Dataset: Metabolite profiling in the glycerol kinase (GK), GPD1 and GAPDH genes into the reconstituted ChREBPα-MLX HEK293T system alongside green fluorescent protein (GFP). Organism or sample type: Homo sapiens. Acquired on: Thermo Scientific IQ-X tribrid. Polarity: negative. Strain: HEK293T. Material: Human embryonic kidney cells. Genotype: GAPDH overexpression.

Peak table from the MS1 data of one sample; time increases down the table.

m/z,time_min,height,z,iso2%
302.920,14.92,1.9e4,-,-
319.935,14.92,1.9e4,-,-
845.223,14.92,1.8e4,2,-
600.815,14.92,1.8e4,-,-
719.095,14.92,1.7e4,-,-
611.812,14.92,1.6e4,-,-
825.060,14.92,1.6e4,-,-
692.781,14.92,1.6e4,-,-
645.290,14.92,1.6e4,-,-
754.416,14.92,1.6e4,-,-
83.724,14.92,1.6e4,-,-
898.205,14.92,1.5e4,-,-
358.907,14.92,1.5e4,-,-
150.962,14.92,1.5e4,-,-
246.981,14.92,1.5e4,-,-
878.208,14.92,1.4e4,2,-
402.884,14.92,1.3e4,-,-
234.981,14.92,1.3e4,-,-
873.712,14.92,1.3e4,-,-
779.760,14.92,1.3e4,-,-
162.970,14.92,1.3e4,-,-
286.925,14.92,1.3e4,-,-
481.887,14.92,1.2e4,-,-
220.919,14.92,1.2e4,-,-
399.884,14.95,1.8e5,-,-
771.743,14.95,1.7e5,1,-
652.789,14.95,1.6e5,1,25
416.899,14.95,1.6e5,1,-
314.900,14.95,1.4e5,-,-
791.739,14.95,1.4e5,1,-
348.387,14.95,1.3e5,2,-
482.871,14.95,1.2e5,1,-
272.922,14.95,1.1e5,-,-
368.384,14.95,1.1e5,2,-
401.370,14.95,1.1e5,-,-
480.853,14.95,9.3e4,-,-
453.850,14.95,8.0e4,-,-
211.953,14.95,6.5e4,-,-
683.439,14.95,6.5e4,-,-
789.404,14.95,6.1e4,-,-
864.717,14.95,5.4e4,1,-
754.082,14.95,5.2e4,-,-
732.091,14.95,5.2e4,-,-
256.927,14.95,5.0e4,-,-
666.280,14.95,4.9e4,2,-
767.413,14.95,4.8e4,-,-
802.738,14.95,4.7e4,-,-
484.850,14.95,4.7e4,-,-
244.963,14.95,4.6e4,-,-
613.298,14.95,4.6e4,-,-
719.262,14.95,4.6e4,2,-
633.294,14.95,4.0e4,2,-
489.853,14.95,4.0e4,-,-
560.316,14.95,3.6e4,2,-
838.056,14.95,3.6e4,-,-
706.779,14.95,3.4e4,-,-
772.245,14.95,3.3e4,2,-
673.794,14.95,3.2e4,-,-
567.830,14.95,3.2e4,-,-
138.999,14.95,3.0e4,-,-
162.953,14.95,2.9e4,-,-
873.378,14.95,2.8e4,-,-
122.972,14.95,2.7e4,-,-
335.398,14.95,2.6e4,-,-
335.930,14.95,2.6e4,-,-
122.973,14.95,2.5e4,-,-
751.253,14.95,2.4e4,-,-
825.227,14.95,2.3e4,-,-
683.774,14.95,2.2e4,-,-
718.267,14.95,2.0e4,-,-
388.888,14.95,2.0e4,-,-
628.828,14.95,1.9e4,-,-
789.738,14.95,1.9e4,3,-
315.898,14.95,1.9e4,-,-
767.748,14.95,1.8e4,-,-
648.118,14.95,1.8e4,-,-
468.855,14.95,1.7e4,-,-
392.855,14.95,1.6e4,-,-
383.889,14.95,1.5e4,-,-
812.743,14.95,1.5e4,-,-
840.756,14.95,1.5e4,-,-
354.892,14.95,1.5e4,-,-
100.217,14.95,1.4e4,-,-
804.236,14.95,1.4e4,-,-
315.402,14.95,1.4e4,-,-
83.725,14.95,1.3e4,-,-
694.799,14.95,1.3e4,-,-
256.963,14.95,1.3e4,-,-
73.726,14.95,1.2e4,-,-
91.636,14.95,1.2e4,-,-
100.219,14.95,1.1e4,-,-
227.948,14.97,1.9e5,1,-
164.978,14.97,1.5e5,-,-
96.988,14.97,1.4e5,-,-
99.006,14.97,8.7e4,-,-
505.848,14.97,5.5e4,-,-
202.952,14.97,5.0e4,-,-
182.989,14.97,4.7e4,-,-
269.958,14.97,4.6e4,-,-
295.405,14.97,3.4e4,-,-
81.991,14.97,3.1e4,-,-
737.416,14.97,2.9e4,-,-
199.955,14.97,2.9e4,-,-
724.085,14.97,2.8e4,-,-
830.051,14.97,2.7e4,-,-
362.891,14.97,2.7e4,-,-
305.920,14.97,2.6e4,-,-
213.971,14.97,2.5e4,-,-
759.407,14.97,2.5e4,-,-
80.012,14.97,2.2e4,-,-
555.824,14.97,1.8e4,-,-
134.973,14.97,1.6e4,-,-
286.974,14.97,1.5e4,-,-
191.950,14.97,1.4e4,-,-
228.914,14.97,1.3e4,-,-
268.907,14.97,1.3e4,-,-
84.991,14.97,1.2e4,-,-
726.747,15.00,1.5e5,1,-
746.744,15.00,1.1e5,1,-
779.729,15.00,8.2e4,-,-
799.726,15.00,6.7e4,1,-
852.708,15.00,3.7e4,-,-
688.764,15.00,3.4e4,-,-
228.942,15.00,3.0e4,-,-
885.694,15.00,2.8e4,-,-
674.267,15.00,2.6e4,2,-
905.690,15.00,2.5e4,-,-
794.729,15.00,2.3e4,-,-
747.246,15.00,2.2e4,2,-
376.884,15.00,1.8e4,-,-
865.371,15.00,1.6e4,-,-
400.893,15.00,1.4e4,-,-
714.763,15.00,1.4e4,-,-
840.698,15.02,1.9e5,-,-
620.783,15.02,1.8e5,1,-
673.765,15.02,1.7e5,1,-
640.779,15.02,1.5e5,1,-
693.761,15.02,1.5e5,1,-
206.950,15.02,1.3e5,-,-
587.797,15.02,1.2e5,1,-
567.801,15.02,1.0e5,-,-
461.837,15.02,5.7e4,-,-
832.711,15.02,5.2e4,-,-
312.914,15.02,4.9e4,-,-
409.356,15.02,4.7e4,-,-
807.713,15.02,4.4e4,-,-
774.726,15.02,4.3e4,-,-
534.815,15.02,3.0e4,-,-
621.284,15.02,2.9e4,2,-
880.691,15.02,2.6e4,-,-
727.249,15.02,2.5e4,2,-
662.775,15.02,2.5e4,-,-
860.694,15.02,2.5e4,-,-
641.281,15.02,2.4e4,2,-
106.986,15.02,2.2e4,-,-
946.663,15.02,1.8e4,-,-
356.904,15.02,1.8e4,-,-
294.920,15.02,1.8e4,-,-
165.973,15.02,1.7e4,-,-
734.734,15.05,1.8e5,1,-
681.752,15.05,1.3e5,-,-
648.766,15.05,1.1e5,1,-
701.748,15.05,9.3e4,1,-
754.730,15.05,7.9e4,-,-
575.788,15.05,7.4e4,-,-
595.784,15.05,7.4e4,-,-
668.762,15.05,7.0e4,1,39
787.716,15.05,6.1e4,-,-
762.717,15.05,5.3e4,-,-
356.374,15.05,4.7e4,-,-
795.703,15.05,4.5e4,-,-
376.371,15.05,4.0e4,-,-
521.822,15.05,3.4e4,-,-
815.699,15.05,3.3e4,-,-
465.834,15.05,2.7e4,-,-
542.802,15.05,1.7e4,-,-
842.700,15.05,1.6e4,-,-
342.883,15.07,1.5e5,1,-
750.708,15.07,1.4e5,-,-
636.757,15.07,1.2e5,-,-
856.672,15.07,1.2e5,-,-
689.739,15.07,1.0e5,-,-
392.880,15.07,9.9e4,-,-
656.753,15.07,9.8e4,-,-
415.858,15.07,9.2e4,-,-
603.770,15.07,8.8e4,-,-
697.726,15.07,8.0e4,-,-
432.873,15.07,7.9e4,-,-
709.735,15.07,7.7e4,-,-
583.775,15.07,7.6e4,-,-
469.824,15.07,7.4e4,-,-
664.740,15.07,7.0e4,-,-
742.721,15.07,6.8e4,-,-
359.870,15.07,6.5e4,-,-
498.844,15.07,6.2e4,-,-
684.736,15.07,6.1e4,-,-
481.829,15.07,5.7e4,-,-
417.343,15.07,4.0e4,-,-
364.361,15.07,3.4e4,-,-
686.735,15.07,3.2e4,-,-
790.700,15.07,2.9e4,-,-
500.824,15.07,2.7e4,-,-
604.809,15.07,2.2e4,-,-
142.996,15.07,2.2e4,-,-
858.671,15.07,1.7e4,-,-
286.916,15.10,1.7e5,-,-
269.901,15.10,1.7e5,-,-
309.893,15.10,1.4e5,-,-
326.909,15.10,1.4e5,-,-
766.682,15.10,1.1e5,-,-
293.898,15.10,9.2e4,-,-
652.731,15.10,9.1e4,-,-
872.646,15.10,8.6e4,-,-
288.896,15.10,8.2e4,-,-
619.744,15.10,7.5e4,-,-
591.762,15.10,7.0e4,-,-
474.806,15.10,6.5e4,-,-
477.811,15.10,6.4e4,-,-
705.713,15.10,5.3e4,-,-
700.710,15.10,5.1e4,-,-
514.818,15.10,4.9e4,-,-
580.770,15.10,4.5e4,-,-
497.803,15.10,4.3e4,-,-
646.743,15.10,3.5e4,-,-
516.797,15.10,3.4e4,-,-
537.796,15.10,2.4e4,-,-
272.901,15.10,2.4e4,-,-
125.981,15.10,1.8e4,-,-
243.921,15.10,1.8e4,-,-
285.932,15.10,1.4e4,-,-
196.900,15.10,1.2e4,-,-
660.718,15.12,1.8e5,-,-
594.746,15.12,1.8e5,-,-
391.841,15.12,1.5e5,1,-
379.834,15.12,1.3e5,1,-
782.656,15.12,8.3e4,-,-
485.798,15.12,6.9e4,-,-
493.785,15.12,6.5e4,-,-
431.831,15.12,6.5e4,-,-
668.705,15.12,5.9e4,-,-
556.752,15.12,5.9e4,-,-
607.736,15.12,5.7e4,-,-
253.906,15.12,5.6e4,-,-
399.830,15.12,5.3e4,-,-
888.620,15.12,5.3e4,-,-
532.771,15.12,4.3e4,-,-
716.684,15.12,4.2e4,-,-
596.744,15.12,4.1e4,-,-
662.717,15.12,3.6e4,-,-
570.784,15.12,3.0e4,-,-
481.808,15.12,2.3e4,-,-
415.837,15.12,1.8e4,-,-
440.802,15.15,1.8e5,1,9
676.692,15.15,1.4e5,-,-
220.944,15.15,1.4e5,-,-
610.720,15.15,1.2e5,-,-
325.867,15.15,1.1e5,-,-
203.929,15.15,9.7e4,-,-
692.666,15.15,9.6e4,-,-
490.780,15.15,8.2e4,-,-
407.814,15.15,8.0e4,-,-
572.726,15.15,7.2e4,-,-
200.942,15.15,7.1e4,-,-
358.857,15.15,7.0e4,-,-
798.630,15.15,6.9e4,-,-
387.821,15.15,6.0e4,1,-
309.873,15.15,5.6e4,-,-
814.604,15.15,5.6e4,-,-
501.772,15.15,5.5e4,-,-
447.805,15.15,5.4e4,-,-
187.934,15.15,4.9e4,-,-
732.658,15.15,4.4e4,-,-
375.844,15.15,4.3e4,-,-
612.718,15.15,4.3e4,-,-
530.792,15.15,4.2e4,-,-
180.932,15.15,3.9e4,-,-
300.872,15.15,3.9e4,-,-
684.679,15.15,3.7e4,-,-
513.777,15.15,3.5e4,-,-
546.767,15.15,2.8e4,-,-
586.759,15.15,2.7e4,-,-
426.807,15.15,2.4e4,-,-
497.782,15.15,1.9e4,-,-
206.929,15.15,1.7e4,-,-
198.963,15.15,1.6e4,-,-
550.745,15.15,1.5e4,-,-
161.957,15.15,1.2e4,-,-
285.875,15.17,1.6e5,-,-
180.952,15.17,1.4e5,-,-
302.890,15.17,1.3e5,-,-
304.869,15.17,1.1e5,-,-
456.777,15.17,9.9e4,1,17
626.694,15.17,9.5e4,-,-
708.640,15.17,8.4e4,-,-
341.841,15.17,8.3e4,-,-
506.754,15.17,8.1e4,-,-
156.952,15.17,7.9e4,-,-
588.700,15.17,7.3e4,-,-
548.746,15.17,5.5e4,-,-
163.937,15.17,5.5e4,-,-
269.880,15.17,5.5e4,-,-
628.692,15.17,4.8e4,-,-
463.779,15.17,4.4e4,-,-
391.818,15.17,3.8e4,-,-
480.795,15.17,3.8e4,-,-
395.808,15.17,3.8e4,-,-
830.578,15.17,3.8e4,-,-
710.638,15.17,3.6e4,-,-
529.751,15.17,3.0e4,-,-
748.632,15.17,2.5e4,-,-
220.874,15.17,2.4e4,-,-
832.576,15.17,2.2e4,-,-
287.873,15.17,2.2e4,-,-
288.875,15.17,2.1e4,-,-
346.822,15.17,1.9e4,-,-
602.733,15.17,1.9e4,-,-
304.888,15.17,1.8e4,-,-
166.936,15.17,1.5e4,-,-
409.811,15.17,1.4e4,-,-
360.855,15.17,1.3e4,-,-
468.760,15.17,1.3e4,-,-
426.827,15.17,1.1e4,-,-
602.676,15.20,1.5e5,-,-
301.849,15.20,1.1e5,-,-
318.864,15.20,8.3e4,-,-
194.908,15.20,8.0e4,-,-
236.918,15.20,7.8e4,-,-
522.728,15.20,7.5e4,-,-
604.674,15.20,7.4e4,-,-
642.668,15.20,6.8e4,-,-
423.787,15.20,6.0e4,-,-
724.614,15.20,5.9e4,-,-
564.719,15.20,5.8e4,-,-
158.970,15.20,5.7e4,-,-
219.903,15.20,5.4e4,1,-
285.854,15.20,4.5e4,-,-
442.781,15.20,3.8e4,-,-
325.846,15.20,3.6e4,-,-
479.753,15.20,3.3e4,-,-
141.955,15.20,3.3e4,-,-
846.552,15.20,3.2e4,-,-
472.750,15.20,3.2e4,-,-
644.666,15.20,3.1e4,-,-
726.612,15.20,3.0e4,-,-
97.965,15.20,3.0e4,-,-
660.640,15.20,2.9e4,-,-
545.725,15.20,2.7e4,-,-
562.740,15.20,2.4e4,-,-
303.847,15.20,2.4e4,-,-
282.888,15.20,2.3e4,-,-
862.526,15.20,2.3e4,-,-
566.718,15.20,2.3e4,-,-
764.606,15.20,2.2e4,-,-
320.862,15.20,2.1e4,-,-
447.785,15.20,2.1e4,-,-
203.908,15.20,2.0e4,-,-
402.788,15.20,1.9e4,-,-
473.750,15.20,1.9e4,-,-
224.883,15.20,1.8e4,-,-
425.785,15.20,1.7e4,-,-
484.734,15.20,1.7e4,-,-
343.840,15.20,1.5e4,-,-
704.630,15.20,1.5e4,-,-
529.730,15.20,1.5e4,-,-
316.846,15.20,1.4e4,-,-
304.849,15.20,1.4e4,-,-
780.581,15.20,1.4e4,-,-
524.726,15.20,1.3e4,-,-
606.672,15.20,1.2e4,-,-
238.916,15.20,1.2e4,-,-
618.707,15.20,1.2e4,-,-
536.704,15.22,1.3e5,-,-
618.649,15.22,1.1e5,-,-
580.693,15.22,6.3e4,-,-
538.702,15.22,6.3e4,-,-
620.648,15.22,5.6e4,-,-
357.815,15.22,4.9e4,-,-
658.642,15.22,4.7e4,-,-
740.588,15.22,4.5e4,-,-
374.831,15.22,3.9e4,-,-
439.761,15.22,3.7e4,-,-
139.975,15.22,3.5e4,-,-
298.861,15.22,3.4e4,-,-
582.692,15.22,3.1e4,-,-
420.800,15.22,3.0e4,-,-
220.877,15.22,2.8e4,-,-
702.632,15.22,2.8e4,-,-
179.911,15.22,2.6e4,-,-
496.769,15.22,2.5e4,-,-
742.586,15.22,2.4e4,-,-
116.955,15.22,2.2e4,-,-
252.892,15.22,2.2e4,-,-
674.616,15.22,2.1e4,-,-
341.820,15.22,2.1e4,-,-
280.850,15.22,2.0e4,-,-
578.714,15.22,1.9e4,-,-
362.796,15.22,1.7e4,-,-
235.877,15.22,1.6e4,-,-
561.699,15.22,1.5e4,-,-
216.916,15.22,1.5e4,-,-
